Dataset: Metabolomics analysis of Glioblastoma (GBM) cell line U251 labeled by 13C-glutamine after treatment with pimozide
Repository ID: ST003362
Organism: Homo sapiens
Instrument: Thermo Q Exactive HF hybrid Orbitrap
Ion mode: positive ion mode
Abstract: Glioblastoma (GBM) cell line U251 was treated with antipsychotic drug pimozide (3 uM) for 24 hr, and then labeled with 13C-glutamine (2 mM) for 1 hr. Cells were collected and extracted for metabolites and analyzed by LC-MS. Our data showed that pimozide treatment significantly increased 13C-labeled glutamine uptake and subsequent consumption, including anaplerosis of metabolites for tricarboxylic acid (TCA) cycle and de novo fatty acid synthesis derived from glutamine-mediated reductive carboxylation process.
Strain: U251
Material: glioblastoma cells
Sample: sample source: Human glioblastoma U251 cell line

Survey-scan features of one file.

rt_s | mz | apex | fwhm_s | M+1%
277 | 84.081 | 4.3e5 | 4 | -
277 | 746.559 | 3.6e5 | 2 | 44
277 | 692.557 | 1.5e5 | 3 | 51
278 | 203.048 | 7.4e5 | 3 | -
278 | 502.285 | 1.8e5 | 14 | -
278 | 702.502 | 2.9e5 | 3 | 40
278 | 62.032 | 1.9e5 | 11 | -
278 | 124.087 | 6.5e5 | 23 | -
278 | 101.071 | 2.6e5 | 22 | -
279 | 120.102 | 1.5e5 | 15 | -
279 | 488.269 | 6.1e5 | 7 | 26
279 | 146.081 | 4.2e5 | 7 | -
279 | 128.070 | 3.8e5 | 6 | -
279 | 111.044 | 2.4e5 | 6 | -
279 | 100.075 | 3.1e5 | 8 | -
280 | 678.502 | 5.4e5 | 2 | 42
280 | 500.270 | 4.3e5 | 7 | -
280 | 509.198 | 1.7e5 | 5 | -
281 | 246.152 | 6.3e5 | 4 | 15
281 | 776.575 | 2.3e5 | 3 | 45
281 | 484.274 | 2.2e5 | 24 | -
281 | 304.175 | 1.9e5 | 36 | -
282 | 576.323 | 2.9e5 | 2 | 26
282 | 546.312 | 2.5e5 | 4 | 33
282 | 558.311 | 2.0e5 | 11 | 33
282 | 520.296 | 2.0e5 | 2 | 28
282 | 470.258 | 1.5e5 | 15 | -
283 | 352.196 | 5.1e5 | 62 | -
283 | 278.159 | 4.0e5 | 26 | -
283 | 426.233 | 3.5e5 | 26 | -
283 | 676.448 | 1.7e5 | 2 | 41
283 | 125.071 | 7.5e5 | 9 | 7
283 | 440.248 | 1.8e5 | 21 | -
283 | 567.262 | 1.9e5 | 1 | -
283 | 583.235 | 1.7e5 | 1 | -
283 | 574.305 | 1.0e6 | 2 | -
283 | 632.347 | 3.1e5 | 2 | 35
283 | 650.436 | 2.7e5 | 1 | 35
283 | 492.322 | 2.0e5 | 1 | -
283 | 692.365 | 1.8e5 | 2 | 44
283 | 586.302 | 1.6e5 | 2 | 38
283 | 123.080 | 1.0e6 | 118 | -
283 | 169.086 | 5.1e5 | 134 | -
283 | 111.080 | 4.9e5 | 18 | -
283 | 155.106 | 2.4e5 | 19 | -
283 | 444.243 | 2.3e5 | 2 | 33
283 | 588.322 | 2.1e5 | 2 | 35
283 | 364.196 | 1.9e5 | 15 | -
283 | 708.400 | 1.9e5 | 2 | 28
283 | 694.382 | 6.5e5 | 1 | 34
283 | 115.075 | 4.7e5 | 14 | -
283 | 132.065 | 4.5e5 | 2 | -
283 | 183.101 | 4.3e5 | 91 | -
283 | 101.059 | 3.7e5 | 15 | -
283 | 620.346 | 3.6e5 | 3 | 32
283 | 95.085 | 3.6e5 | 15 | -
283 | 139.075 | 3.3e5 | 15 | -
283 | 141.091 | 2.9e5 | 23 | -
283 | 250.128 | 2.7e5 | 1 | -
283 | 153.091 | 2.6e5 | 15 | -
283 | 109.065 | 2.4e5 | 21 | -
283 | 125.060 | 2.4e5 | 8 | -
283 | 137.096 | 2.2e5 | 21 | -
283 | 264.144 | 2.1e5 | 3 | -
283 | 491.252 | 1.9e5 | 1 | -
283 | 308.170 | 1.6e5 | 9 | -
284 | 650.356 | 4.6e5 | 2 | 27
284 | 706.383 | 4.5e5 | 1 | 34
284 | 113.059 | 3.6e5 | 14 | -
284 | 131.070 | 2.7e5 | 6 | -
284 | 594.333 | 2.4e5 | 1 | 30
284 | 90.055 | 2.0e5 | 3 | -
284 | 179.106 | 2.0e5 | 7 | -
284 | 165.091 | 1.9e5 | 11 | -
284 | 460.238 | 1.7e5 | 1 | 44
284 | 215.127 | 1.7e5 | 14 | -
284 | 274.164 | 1.6e5 | 11 | -
284 | 750.408 | 1.6e5 | 2 | 46
284 | 220.063 | 1.6e5 | 1 | -
284 | 127.075 | 1.5e5 | 11 | -
284 | 97.065 | 1.0e6 | 17 | 7
284 | 648.341 | 9.1e5 | 1 | 33
284 | 592.313 | 7.8e5 | 1 | 30
284 | 204.105 | 7.2e5 | 10 | 12
284 | 99.044 | 5.5e5 | 8 | -
284 | 768.418 | 5.0e5 | 1 | 36
284 | 342.263 | 4.8e5 | 2 | 23
284 | 164.037 | 3.2e5 | 1 | -
284 | 724.392 | 3.0e5 | 1 | 36
284 | 780.418 | 2.9e5 | 1 | 37
284 | 171.101 | 2.6e5 | 23 | -
284 | 518.280 | 2.4e5 | 2 | 37
284 | 157.086 | 2.1e5 | 10 | -
284 | 400.217 | 2.0e5 | 1 | 39
284 | 662.358 | 1.9e5 | 2 | 45
284 | 121.101 | 1.8e5 | 33 | -
284 | 826.462 | 1.6e5 | 1 | -
284 | 782.434 | 1.6e5 | 1 | -
284 | 668.369 | 1.5e5 | 1 | -
284 | 239.127 | 1.5e5 | 2 | -
284 | 590.296 | 1.5e5 | 2 | -
284 | 710.376 | 8.1e5 | 1 | 31
284 | 722.376 | 4.3e5 | 1 | 35
284 | 842.453 | 1.9e5 | 1 | 35
284 | 203.091 | 1.6e5 | 2 | -
284 | 260.167 | 2.1e5 | 1 | -
284 | 276.180 | 2.0e5 | 3 | -
284 | 260.149 | 1.8e5 | 15 | -
284 | 405.179 | 2.3e5 | 1 | -
284 | 208.046 | 2.0e5 | 2 | -
284 | 796.411 | 1.6e5 | 1 | -
284 | 550.351 | 3.4e5 | 1 | 30
284 | 784.412 | 3.1e5 | 1 | 34
284 | 766.532 | 2.5e5 | 1 | 41
284 | 474.253 | 2.1e5 | 1 | 32
284 | 572.332 | 1.7e5 | 2 | -
285 | 524.338 | 2.2e5 | 1 | 30
285 | 190.089 | 1.1e6 | 2 | 9
285 | 675.540 | 9.7e5 | 2 | 41
285 | 689.555 | 1.7e5 | 1 | 46
285 | 673.525 | 1.8e5 | 2 | 37
285 | 536.408 | 1.8e5 | 2 | -
286 | 436.354 | 3.8e5 | 2 | 29
286 | 61.040 | 6.8e5 | 3 | -
286 | 434.339 | 5.2e5 | 2 | 26
286 | 176.074 | 1.7e5 | 3 | -
286 | 331.204 | 8.9e5 | 2 | 24
286 | 144.982 | 2.7e5 | 3 | -
286 | 136.062 | 8.2e5 | 2 | 6
286 | 508.376 | 5.1e5 | 3 | -
286 | 63.673 | 2.2e5 | 1 | -
286 | 63.671 | 1.5e5 | 1 | -
287 | 324.201 | 2.7e5 | 50 | -
287 | 306.190 | 1.9e5 | 39 | -
287 | 334.185 | 2.5e5 | 40 | -
287 | 282.279 | 2.1e5 | 66 | -
287 | 408.323 | 2.0e5 | 1 | -
287 | 509.379 | 1.8e5 | 2 | -
287 | 314.268 | 1.7e5 | 18 | -
287 | 410.238 | 3.4e5 | 81 | -
287 | 172.133 | 3.4e5 | 142 | -
287 | 366.211 | 2.8e5 | 34 | -
287 | 251.185 | 2.8e5 | 2 | -
287 | 396.222 | 2.3e5 | 20 | -
287 | 181.122 | 2.3e5 | 93 | -
287 | 262.237 | 2.0e5 | 3 | -
287 | 378.211 | 1.9e5 | 27 | -
287 | 408.222 | 1.9e5 | 42 | -
287 | 227.127 | 1.8e5 | 36 | -
287 | 98.984 | 3.0e5 | 2 | -
287 | 194.048 | 4.4e5 | 1 | -
287 | 211.109 | 2.1e5 | 1 | -
287 | 279.159 | 1.9e5 | 19 | -
287 | 424.174 | 1.7e5 | 2 | -
287 | 149.023 | 3.1e5 | 4 | -
288 | 506.360 | 2.5e5 | 3 | -
288 | 606.448 | 2.1e5 | 1 | -
288 | 480.344 | 5.9e5 | 3 | -
288 | 351.211 | 1.8e5 | 1 | -
288 | 278.172 | 9.1e5 | 2 | -
288 | 336.201 | 5.0e5 | 82 | -
288 | 185.100 | 3.3e5 | 1 | -
288 | 219.195 | 2.4e5 | 2 | -
288 | 340.196 | 4.6e5 | 19 | -
288 | 98.024 | 4.1e5 | 2 | -
288 | 578.415 | 3.2e5 | 1 | -
288 | 477.182 | 1.7e5 | 1 | -
288 | 483.991 | 5.4e5 | 41 | -
288 | 493.147 | 3.9e5 | 2 | -
288 | 90.055 | 9.2e5 | 2 | -
288 | 469.196 | 1.6e5 | 1 | -
288 | 217.118 | 5.6e5 | 2 | -
288 | 305.097 | 3.7e5 | 18 | -
289 | 159.112 | 9.6e5 | 15 | -
289 | 124.075 | 3.3e5 | 4 | -
289 | 174.112 | 3.7e5 | 3 | -
289 | 550.386 | 8.3e5 | 2 | 31
289 | 216.133 | 4.9e5 | 4 | -
289 | 508.002 | 4.4e5 | 54 | -
289 | 296.258 | 4.2e5 | 55 | -
289 | 574.384 | 3.6e5 | 1 | -
289 | 572.369 | 2.6e5 | 2 | -
289 | 314.268 | 2.1e5 | 27 | -
289 | 318.190 | 2.4e5 | 109 | -
289 | 344.226 | 2.4e5 | 32 | -
289 | 300.201 | 1.9e5 | 58 | -
289 | 69.045 | 4.4e5 | 72 | -
289 | 130.086 | 1.5e5 | 1 | -
289 | 304.166 | 2.9e5 | 1 | -
289 | 432.281 | 1.8e5 | 53 | -
289 | 157.086 | 1.8e5 | 59 | -
289 | 121.039 | 2.6e5 | 5 | -
290 | 468.278 | 1.5e5 | 25 | -
290 | 560.332 | 3.0e5 | 2 | 32
290 | 546.354 | 1.9e5 | 2 | -
290 | 548.370 | 1.8e5 | 2 | 35
290 | 438.268 | 1.5e5 | 25 | -
290 | 139.050 | 3.0e5 | 6 | -
290 | 544.338 | 2.3e5 | 2 | 37
290 | 215.048 | 1.6e5 | 2 | -
